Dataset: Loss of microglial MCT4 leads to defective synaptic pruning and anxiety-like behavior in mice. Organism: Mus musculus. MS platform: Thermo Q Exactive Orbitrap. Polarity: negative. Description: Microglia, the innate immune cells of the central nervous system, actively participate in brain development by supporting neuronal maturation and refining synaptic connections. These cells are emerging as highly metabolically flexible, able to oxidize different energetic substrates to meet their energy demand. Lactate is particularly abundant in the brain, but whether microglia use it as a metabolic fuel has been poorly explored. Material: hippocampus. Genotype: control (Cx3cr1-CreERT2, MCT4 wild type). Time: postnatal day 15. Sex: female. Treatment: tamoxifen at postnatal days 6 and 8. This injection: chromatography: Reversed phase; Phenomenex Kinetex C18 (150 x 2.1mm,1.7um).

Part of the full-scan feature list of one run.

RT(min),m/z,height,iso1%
2.06,868.520,9.9e3,-
2.06,191.107,7.9e3,-
2.07,459.202,1.6e4,-
2.07,473.218,1.6e4,-
2.08,131.011,1.5e4,-
2.08,855.502,1.3e4,48
2.08,843.514,9.5e3,-
2.08,255.196,7.8e3,-
2.08,578.345,3.4e3,-
2.10,419.151,6.5e4,24
2.10,389.274,3.4e4,-
2.10,881.518,2.4e4,58
2.10,405.304,1.5e4,-
2.10,545.263,7.3e3,-
2.10,407.283,7.3e3,-
2.10,241.180,6.7e3,-
2.10,413.166,5.6e3,-
2.10,343.267,4.9e3,-
2.10,311.222,4.1e3,-
2.11,467.232,1.7e4,28
2.11,128.011,1.6e4,-
2.11,479.117,6.6e3,-
2.11,598.370,3.3e3,-
2.12,69.008,7.7e4,-
2.12,150.030,2.4e4,-
2.12,162.030,1.2e4,-
2.12,160.014,1.2e4,-
2.12,77.013,8.9e3,-
2.12,158.022,6.1e3,-
2.12,112.002,5.8e3,-
2.12,154.026,5.6e3,-
2.12,114.008,1.3e4,-
2.12,129.032,9.0e3,-
2.12,105.008,7.9e3,-
2.12,174.030,7.3e3,-
2.12,117.027,7.3e3,-
2.12,93.044,5.6e3,-
2.12,173.009,4.1e3,-
2.14,66.008,5.2e4,-
2.14,102.008,5.2e4,-
2.14,111.018,3.0e4,-
2.14,75.007,1.5e4,-
2.14,84.008,1.4e4,-
2.14,85.003,1.3e4,-
2.14,100.014,1.1e4,-
2.14,140.009,8.3e3,-
2.14,114.018,7.1e3,-
2.14,166.025,6.3e3,-
2.14,203.057,5.8e3,-
2.14,117.044,5.7e3,-
2.14,239.068,5.4e3,-
2.14,139.050,3.9e3,-
2.15,91.029,9.1e4,-
2.15,95.024,4.5e4,-
2.15,110.034,4.2e4,-
2.15,82.039,3.4e4,-
2.15,82.028,3.0e4,-
2.15,97.039,2.9e4,-
2.15,96.008,2.4e4,-
2.15,138.066,2.3e4,-
2.15,96.055,2.0e4,-
2.15,135.066,1.7e4,-
2.15,121.039,1.6e4,-
2.15,79.029,1.4e4,-
2.15,67.029,1.2e4,-
2.15,106.043,1.0e4,-
2.15,837.505,9.2e3,-
2.15,140.045,8.6e3,-
2.15,133.027,7.2e3,-
2.15,204.088,6.5e3,-
2.15,112.998,6.4e3,-
2.15,151.061,5.1e3,-
2.15,226.084,4.2e3,-
2.16,148.050,4.0e4,-
2.16,144.055,3.5e4,-
2.16,200.093,1.8e4,-
2.16,162.066,1.4e4,-
2.16,106.036,1.3e4,-
2.16,162.077,1.0e4,-
2.16,154.027,8.9e3,-
2.16,123.038,8.0e3,-
2.16,224.093,6.5e3,-
2.16,241.084,6.5e3,-
2.16,251.105,6.0e3,-
2.16,226.073,5.7e3,-
2.16,149.082,5.6e3,-
2.16,397.254,5.5e3,-
2.16,353.208,5.5e3,-
2.16,191.093,5.0e3,-
2.16,146.009,4.6e3,-
2.16,187.098,4.4e3,-
2.16,166.061,4.0e3,-
2.17,319.227,8.8e3,-
2.17,203.093,4.4e3,-
2.17,218.104,4.0e3,-
2.17,215.104,3.9e3,-
2.18,115.013,1.5e4,-
2.18,109.998,1.0e4,-
2.18,126.029,9.8e3,-
2.18,105.019,7.7e3,-
